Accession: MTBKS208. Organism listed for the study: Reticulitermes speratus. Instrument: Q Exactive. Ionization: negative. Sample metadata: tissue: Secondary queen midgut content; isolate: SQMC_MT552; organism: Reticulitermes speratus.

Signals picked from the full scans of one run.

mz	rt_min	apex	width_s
344.8765	11.53	1.8e4	19
424.7968	11.53	1.8e4	15
521.8446	11.53	1.7e4	21
317.8478	11.53	1.5e4	10
489.8274	11.57	2.8e4	22
492.8043	11.57	2.7e4	67
620.7632	11.57	2.4e4	21
451.8436	11.57	2.2e4	43
457.1190	11.57	2.1e4	43
634.7605	11.57	1.9e4	52
470.8539	11.57	1.6e4	23
332.9214	11.57	1.6e4	33
434.8945	11.57	1.6e4	19
535.8053	11.61	2.0e4	55
521.8094	11.61	2.0e4	46
337.9525	11.61	1.8e4	69
321.8722	11.61	1.8e4	71
312.8550	11.61	1.7e4	71
343.1243	11.61	1.6e4	40
283.9294	11.61	1.5e4	15
295.0432	11.61	1.5e4	28
264.9348	11.64	1.6e4	61
276.9953	11.64	1.6e4	37
345.8929	11.64	1.4e4	41
304.9390	11.66	2.6e4	228
257.9131	11.66	1.9e4	95
475.8088	11.66	1.9e4	40
267.8479	11.66	1.7e4	13
380.8995	11.66	1.6e4	13
290.9339	11.66	1.5e4	13
481.7919	11.69	2.7e4	70
328.8284	11.69	2.6e4	81
488.8778	11.69	2.6e4	36
414.9119	11.69	2.2e4	52
558.7952	11.69	1.8e4	9
500.7845	11.69	1.6e4	19
413.2127	11.69	1.4e4	17
597.3043	11.72	2.0e4	9
452.8451	11.72	1.5e4	37
260.9834	11.72	1.4e4	10
348.9844	11.76	2.1e4	41
289.9370	11.76	2.1e4	71
374.8955	11.76	1.3e4	19
492.8551	11.79	2.2e4	74
374.8464	11.79	1.9e4	106
385.8449	11.79	1.9e4	12
356.9220	11.79	1.8e4	15
297.1531	11.79	1.6e4	32
405.8491	11.79	1.6e4	36
538.8003	11.82	2.3e4	81
407.8264	11.82	2.2e4	40
343.0451	11.82	1.6e4	17
284.9502	11.82	1.4e4	35
556.7942	11.85	2.9e4	64
392.8692	11.85	2.4e4	103
511.8175	11.85	2.2e4	23
447.8653	11.85	1.9e4	42
373.8477	11.85	1.5e4	11
344.9787	11.85	1.5e4	44
337.9166	11.85	1.4e4	41
317.8478	11.85	1.4e4	15
469.1376	11.88	2.3e4	31
483.7920	11.88	2.3e4	55
342.1176	11.88	2.0e4	89
386.8945	11.88	1.8e4	47
325.8620	11.88	1.8e4	45
264.8729	11.88	1.7e4	45
568.7713	11.88	1.7e4	21
488.7863	11.88	1.6e4	20
418.9108	11.88	1.4e4	18
325.9068	11.91	3.2e4	7
425.8632	11.91	2.1e4	95
248.9092	11.91	1.9e4	30
263.8662	11.91	1.8e4	18
308.8565	11.91	1.8e4	17
430.8506	11.91	1.6e4	30
618.7648	11.94	3.0e4	43
256.9368	11.94	2.5e4	246
361.8893	11.94	2.0e4	26
302.9423	11.94	1.9e4	15
387.8933	11.94	1.7e4	44
588.7627	11.94	1.5e4	15
537.7485	11.94	1.4e4	24
396.9093	11.94	1.4e4	36
487.8103	11.97	2.4e4	56
367.9069	11.97	1.7e4	21
529.8022	12.00	1.8e4	17
375.8779	12.00	1.8e4	50
299.9604	12.00	1.8e4	92
330.8859	12.00	1.6e4	15
434.8937	12.00	1.6e4	30
439.8148	12.03	2.2e4	35
276.8966	12.03	2.1e4	73
298.2468	12.03	1.7e4	22
476.2778	12.06	3.0e4	18
300.9622	12.06	2.3e4	26
491.8247	12.06	2.0e4	9
475.8491	12.06	2.0e4	7
342.8357	12.06	1.9e4	36
316.9477	12.06	1.8e4	17
558.7947	12.06	1.6e4	34
357.0613	12.06	1.5e4	15
480.7943	12.06	1.4e4	23
308.9066	12.06	1.4e4	21
469.1571	12.10	3.4e4	15
393.8932	12.10	2.5e4	143
459.3327	12.10	2.3e4	21
384.8617	12.10	1.5e4	55
313.8715	12.10	1.4e4	30
444.8879	12.10	1.4e4	11
465.8195	12.13	3.5e4	75
424.1774	12.13	2.0e4	12
601.7930	12.13	1.9e4	41
353.8552	12.13	1.8e4	13
378.8450	12.16	2.2e4	70
300.0040	12.16	1.5e4	45
230.9858	12.16	1.5e4	81
414.9122	12.20	2.2e4	21
242.1759	12.20	2.1e4	24
265.8508	12.20	2.1e4	166
251.9825	12.20	1.7e4	32
252.9966	12.22	2.6e4	35
396.8722	12.22	2.3e4	72
489.8269	12.22	1.9e4	15
379.8661	12.22	1.4e4	13
342.8247	12.25	2.3e4	121
500.7839	12.25	2.2e4	9
485.8396	12.25	1.9e4	23
650.2033	12.25	1.8e4	11
475.8077	12.25	1.5e4	37
350.8675	12.25	1.5e4	17
387.8930	12.25	1.5e4	13
327.8311	12.25	1.4e4	35
363.8763	12.29	2.8e4	71
221.9879	12.29	2.3e4	66
398.8376	12.29	2.0e4	30
446.8330	12.29	1.6e4	21
451.8438	12.29	1.5e4	22
340.9071	12.29	1.5e4	17
501.8588	12.32	2.0e4	35
381.8773	12.32	1.8e4	11
391.8175	12.32	1.8e4	50
400.8351	12.32	1.7e4	24
298.9140	12.32	1.6e4	26
339.8383	12.34	3.1e4	52
539.8230	12.34	2.4e4	26
290.0098	12.34	2.0e4	17
464.8208	12.34	1.9e4	15
386.8822	12.34	1.6e4	9
363.9035	12.38	1.7e4	15
344.8770	12.38	1.6e4	33
226.9659	12.38	1.5e4	17
366.8868	12.38	1.5e4	26
237.9075	12.38	1.4e4	29
296.9974	12.41	1.8e4	100
470.8130	12.41	1.6e4	35
327.9553	12.44	2.4e4	135
475.8493	12.44	2.1e4	26
283.9293	12.44	1.9e4	48
276.9953	12.44	1.9e4	56
582.7457	12.44	1.8e4	13
384.8620	12.44	1.8e4	20
344.8944	12.44	1.5e4	22
221.8420	12.44	1.4e4	56
423.8360	12.47	2.7e4	47
456.7874	12.47	2.5e4	43
309.9210	12.47	2.4e4	104
276.9070	12.47	1.9e4	87
412.8520	12.47	1.8e4	26
332.8604	12.47	1.7e4	13
390.8384	12.47	1.7e4	17
533.8064	12.50	2.9e4	88
260.9831	12.50	1.7e4	26
439.8143	12.53	2.4e4	26
430.8506	12.53	2.3e4	40
396.9090	12.53	1.9e4	17
489.8273	12.53	1.8e4	45
478.7768	12.53	1.5e4	17
597.3045	12.56	3.0e4	13
535.8057	12.56	2.0e4	32
272.8833	12.56	1.8e4	29
542.8211	12.56	1.7e4	38
445.8321	12.56	1.7e4	29
237.0001	12.56	1.6e4	22
325.8622	12.60	2.4e4	15
254.9395	12.60	2.2e4	29
323.9101	12.60	2.2e4	513
295.0435	12.60	1.7e4	55
550.7773	12.60	1.7e4	17
507.7995	12.62	3.0e4	47
375.8777	12.62	2.5e4	27
296.9476	12.62	2.0e4	36
422.8376	12.62	1.8e4	20
338.8746	12.62	1.8e4	200
307.8902	12.62	1.6e4	11
446.9059	12.62	1.5e4	24
298.9641	12.62	1.4e4	18
321.8890	12.65	2.4e4	22
473.8382	12.65	1.9e4	77
434.8706	12.65	1.8e4	20
315.0499	12.65	1.7e4	13
262.8582	12.65	1.4e4	47
382.8846	12.68	2.5e4	27
387.8328	12.68	1.7e4	20
441.8356	12.68	1.6e4	14
540.3293	12.72	2.5e4	20
586.8186	12.72	2.4e4	50
491.8240	12.72	2.1e4	45
462.8051	12.72	2.0e4	33
385.8450	12.72	1.8e4	44
278.9872	12.72	1.6e4	48
452.7891	12.75	2.7e4	73
529.8016	12.75	2.4e4	29
313.8717	12.75	2.1e4	12
476.8304	12.75	2.0e4	101
386.8947	12.75	1.9e4	22
240.9026	12.75	1.9e4	9
327.8874	12.75	1.7e4	46
558.7953	12.75	1.6e4	16
312.9127	12.78	3.5e4	73
488.8778	12.80	2.1e4	16
264.8733	12.80	1.9e4	16
297.1528	12.80	1.8e4	11
430.8851	12.80	1.5e4	20
524.7748	12.83	2.6e4	50
289.9370	12.83	1.8e4	63
387.8930	12.83	1.5e4	47
417.8546	12.86	2.4e4	37
389.8743	12.86	2.0e4	18
332.9219	12.86	1.7e4	58
321.9211	12.89	1.9e4	21
373.8475	12.89	1.8e4	16
342.8358	12.89	1.8e4	35
306.9086	12.89	1.7e4	62
237.0001	12.89	1.6e4	35
348.9399	12.89	1.5e4	58
337.8768	12.89	1.5e4	26
604.7928	12.89	1.4e4	14
453.8577	12.93	2.2e4	102
469.1377	12.93	1.7e4	30
434.8933	12.93	1.7e4	69
294.9542	12.93	1.6e4	20
412.8820	12.93	1.5e4	35
414.9120	12.95	1.7e4	25
456.7877	12.99	2.3e4	65
470.8130	12.99	2.2e4	33
254.9396	12.99	2.1e4	109
522.7770	12.99	2.1e4	36
519.7789	12.99	1.6e4	16
277.8766	12.99	1.6e4	19
337.9521	12.99	1.5e4	16
344.8769	13.01	2.1e4	66
348.9281	13.01	2.0e4	113
381.8586	13.01	1.7e4	52
343.8933	13.01	1.4e4	22
298.9640	13.05	2.1e4	31
334.9506	13.05	2.1e4	98
660.7101	13.05	2.0e4	24
299.8822	13.05	1.4e4	13
521.2134	13.07	2.2e4	33
256.9207	13.07	1.9e4	26
427.8572	13.09	2.1e4	130
315.0501	13.09	2.1e4	41
297.1531	13.09	1.8e4	18
349.9061	13.09	1.7e4	16
379.1373	13.12	2.5e4	12
488.8786	13.12	2.1e4	37
440.8407	13.12	2.0e4	39
408.8430	13.12	1.8e4	58
452.2781	13.12	1.7e4	9
485.8395	13.15	2.3e4	62
276.8966	13.15	2.0e4	19
337.9167	13.15	1.9e4	26
379.8662	13.15	1.8e4	46
703.2622	13.15	1.8e4	14
538.8007	13.15	1.7e4	28
592.8358	13.15	1.4e4	20
539.8230	13.18	1.9e4	15
634.7600	13.18	1.8e4	15
257.9131	13.18	1.6e4	22
487.8100	13.18	1.5e4	26
434.8704	13.21	2.4e4	20
396.9096	13.21	2.3e4	47
608.8094	13.21	1.7e4	34
242.1761	13.21	1.7e4	75
521.8094	13.24	2.3e4	27
346.9247	13.24	2.0e4	28
617.7680	13.24	1.7e4	36
391.8179	13.24	1.6e4	43
272.8833	13.24	1.6e4	24
252.9162	13.24	1.5e4	39
221.8420	13.24	1.4e4	38
384.8620	13.30	2.3e4	56
241.9462	13.30	1.8e4	92
387.8330	13.30	1.7e4	24
542.8211	13.30	1.6e4	25
586.8186	13.32	2.3e4	30
501.8581	13.32	2.3e4	27
296.9479	13.32	1.8e4	14
493.8209	13.32	1.5e4	18
439.8880	13.35	3.1e4	153
244.9853	13.35	1.8e4	69
277.1445	13.35	1.7e4	36
412.8648	13.35	1.7e4	21
343.0452	13.35	1.5e4	36
295.0434	13.35	1.5e4	40
495.8439	13.35	1.4e4	16
237.9301	13.35	1.4e4	12
573.7888	13.38	2.5e4	25
312.8549	13.38	2.4e4	14
445.8318	13.38	1.7e4	46
300.0033	13.38	1.6e4	25
521.2130	13.38	1.6e4	21
351.8678	13.38	1.5e4	31
381.8778	13.38	1.4e4	37
396.8376	13.41	3.1e4	49
386.8943	13.41	3.0e4	14
483.7923	13.41	2.4e4	30
481.7915	13.41	2.4e4	44
357.0611	13.41	1.8e4	69
502.7608	13.41	1.4e4	21
396.8723	13.43	2.0e4	21
455.8213	13.43	1.9e4	9
470.8379	13.43	1.7e4	15
492.8553	13.43	1.6e4	48
525.7693	13.43	1.6e4	11
398.8383	13.43	1.6e4	52
295.9154	13.47	2.1e4	57
306.9455	13.47	1.4e4	24
392.8695	13.50	2.2e4	53
524.7744	13.50	2.0e4	46
276.8965	13.50	1.9e4	18
538.8022	13.50	1.5e4	10
264.8824	13.50	1.4e4	11
296.9977	13.53	1.5e4	17
325.8621	13.56	2.3e4	11
550.7781	13.56	1.6e4	17
290.0101	13.56	1.6e4	18
589.7624	13.59	2.3e4	95
282.9137	13.59	1.5e4	65
573.7889	13.63	2.2e4	28
405.8490	13.63	1.8e4	73
277.8766	13.67	2.2e4	30
634.3346	13.67	2.1e4	7
540.3302	13.67	2.0e4	13
572.7906	13.67	1.7e4	16
284.9503	13.67	1.6e4	13
363.8763	13.69	2.2e4	30
268.9724	13.69	2.1e4	183
617.7683	13.69	2.1e4	7
330.8991	13.69	2.0e4	132
350.8681	13.69	1.9e4	26
298.9643	13.69	1.4e4	43
276.9954	13.71	1.6e4	23
542.8214	13.71	1.5e4	14
430.8851	13.74	1.7e4	39
521.8447	13.78	2.6e4	125
452.7895	13.78	2.1e4	13
462.8050	13.78	2.1e4	7
439.8145	13.78	1.8e4	25
237.0001	13.78	1.5e4	34
522.7766	13.78	1.5e4	13
305.9177	13.78	1.5e4	18
325.8621	13.80	1.5e4	22
604.7918	13.80	1.4e4	34
550.7783	13.83	3.2e4	12
328.8286	13.83	3.1e4	20
308.8641	13.83	2.7e4	16
348.9843	13.83	2.4e4	12
337.8771	13.83	2.0e4	14
276.9071	13.83	2.0e4	81
297.1529	13.83	1.8e4	135
373.8477	13.83	1.7e4	11
487.8105	13.83	1.6e4	44
608.8094	13.86	2.0e4	12
426.9080	13.86	1.6e4	19
280.9829	13.90	2.7e4	45
344.9790	13.90	2.1e4	164
558.7963	13.90	2.1e4	18
405.8641	13.90	1.8e4	24
330.8859	13.90	1.7e4	56
221.9880	13.90	1.4e4	67
446.8321	13.93	2.5e4	24
457.1194	13.93	2.1e4	132
332.8489	13.93	1.6e4	12
339.8574	13.93	1.6e4	15
324.9240	13.93	1.5e4	29
294.9541	13.93	1.5e4	27
340.2030	13.93	1.4e4	18
257.9596	13.96	3.0e4	36
350.9235	13.96	3.0e4	23
475.8494	13.96	2.9e4	26
375.8777	13.96	2.0e4	61
488.8783	13.96	1.6e4	16
327.8873	13.96	1.6e4	78
485.8389	13.98	2.7e4	14
489.8276	13.98	2.5e4	114
376.8909	13.98	1.8e4	113
379.1376	13.98	1.6e4	13
412.8654	13.98	1.6e4	16
